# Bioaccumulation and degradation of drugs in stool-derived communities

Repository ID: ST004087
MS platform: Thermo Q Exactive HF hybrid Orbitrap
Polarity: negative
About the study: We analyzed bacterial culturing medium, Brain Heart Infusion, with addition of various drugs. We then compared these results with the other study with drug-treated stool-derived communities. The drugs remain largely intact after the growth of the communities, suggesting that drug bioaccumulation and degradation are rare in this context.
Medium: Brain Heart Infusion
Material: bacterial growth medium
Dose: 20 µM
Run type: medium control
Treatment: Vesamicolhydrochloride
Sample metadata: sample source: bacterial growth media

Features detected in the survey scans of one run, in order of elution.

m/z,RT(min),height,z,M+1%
236.089,1.03,3.9e5,-,-
257.055,1.03,2.8e5,-,-
187.941,1.03,2.4e5,-,-
216.944,1.04,1.3e6,-,-
231.012,1.04,7.5e5,-,-
305.023,1.04,2.3e5,-,-
303.027,1.04,2.0e5,-,-
104.942,1.04,1.7e5,-,-
409.246,1.04,1.1e6,-,-
287.086,1.04,4.0e5,-,-
161.081,1.04,1.8e5,-,-
425.241,1.05,1.3e6,-,-
390.180,1.05,4.5e5,-,-
397.034,1.05,3.5e5,-,-
117.999,1.05,3.1e5,-,-
227.067,1.05,2.8e5,-,-
194.988,1.05,2.2e5,-,-
458.215,1.05,2.0e5,-,-
343.151,1.06,1.1e6,-,-
399.189,1.06,9.3e5,1,21
128.931,1.06,7.6e5,-,-
273.073,1.06,4.4e5,-,-
179.997,1.06,2.5e5,-,-
229.033,1.06,2.4e5,-,-
502.203,1.06,2.3e5,-,-
152.035,1.06,5.8e5,-,-
233.084,1.06,2.5e5,-,-
261.065,1.06,1.7e5,-,-
466.231,1.06,1.7e5,-,-
206.915,1.06,1.3e5,-,-
433.177,1.07,2.6e5,-,-
200.093,1.07,2.0e5,-,-
192.023,1.07,1.7e5,-,-
172.097,1.07,1.4e5,-,-
501.200,1.08,4.8e5,-,-
365.097,1.08,3.6e5,-,-
473.166,1.08,2.4e5,-,-
320.099,1.08,2.3e5,-,-
193.995,1.08,2.1e5,-,-
162.982,1.08,1.4e5,-,-
226.072,1.08,1.1e6,1,13
123.027,1.08,4.5e5,-,-
507.154,1.08,2.2e5,-,-
535.187,1.08,2.1e5,-,-
504.160,1.08,1.7e5,-,-
125.035,1.08,1.5e5,-,-
146.027,1.08,1.5e5,-,-
244.076,1.09,1.4e6,1,8
181.098,1.09,7.7e5,-,-
212.104,1.09,6.9e5,-,-
215.104,1.09,5.9e5,-,-
226.085,1.09,5.3e5,-,-
470.172,1.09,5.3e5,-,-
165.066,1.09,4.4e5,-,-
176.998,1.09,4.0e5,-,-
325.013,1.09,3.5e5,-,-
315.120,1.09,3.3e5,-,-
426.244,1.09,3.1e5,-,-
255.026,1.09,2.9e5,-,-
153.066,1.09,2.1e5,-,-
566.284,1.09,1.9e5,-,-
130.992,1.09,1.8e5,-,-
271.021,1.09,1.8e5,-,-
279.018,1.09,1.7e5,-,-
224.142,1.09,1.7e5,-,-
226.040,1.09,1.6e5,-,-
333.018,1.09,1.6e5,-,-
204.981,1.09,1.3e5,-,-
127.039,1.09,1.3e5,-,-
519.159,1.10,8.5e5,1,22
233.155,1.10,2.1e5,-,-
439.257,1.10,1.9e5,-,-
295.053,1.10,1.7e5,-,-
349.108,1.10,1.7e5,-,-
323.014,1.10,1.7e5,-,-
207.051,1.10,1.6e5,-,-
369.038,1.10,1.5e5,-,-
131.071,1.10,1.5e5,-,-
181.071,1.10,1.4e5,-,-
64.769,1.10,1.3e5,-,-
293.076,1.11,2.7e5,-,-
401.205,1.11,1.6e5,-,-
509.169,1.11,1.4e5,-,-
117.043,1.11,1.5e6,-,-
89.008,1.11,1.1e6,-,-
206.013,1.11,2.1e5,-,-
428.167,1.11,1.7e5,-,-
487.188,1.12,1.3e6,1,23
148.062,1.12,8.3e5,-,-
261.072,1.12,5.5e5,1,24
228.100,1.12,2.9e5,-,-
167.082,1.12,2.4e5,-,-
472.188,1.12,2.1e5,-,-
248.078,1.12,1.9e5,-,-
111.008,1.12,1.6e5,-,-
377.168,1.12,1.4e5,-,-
155.082,1.12,1.3e5,-,-
197.012,1.12,1.3e5,-,-
325.141,1.12,1.3e5,-,-
168.066,1.13,1.1e6,-,-
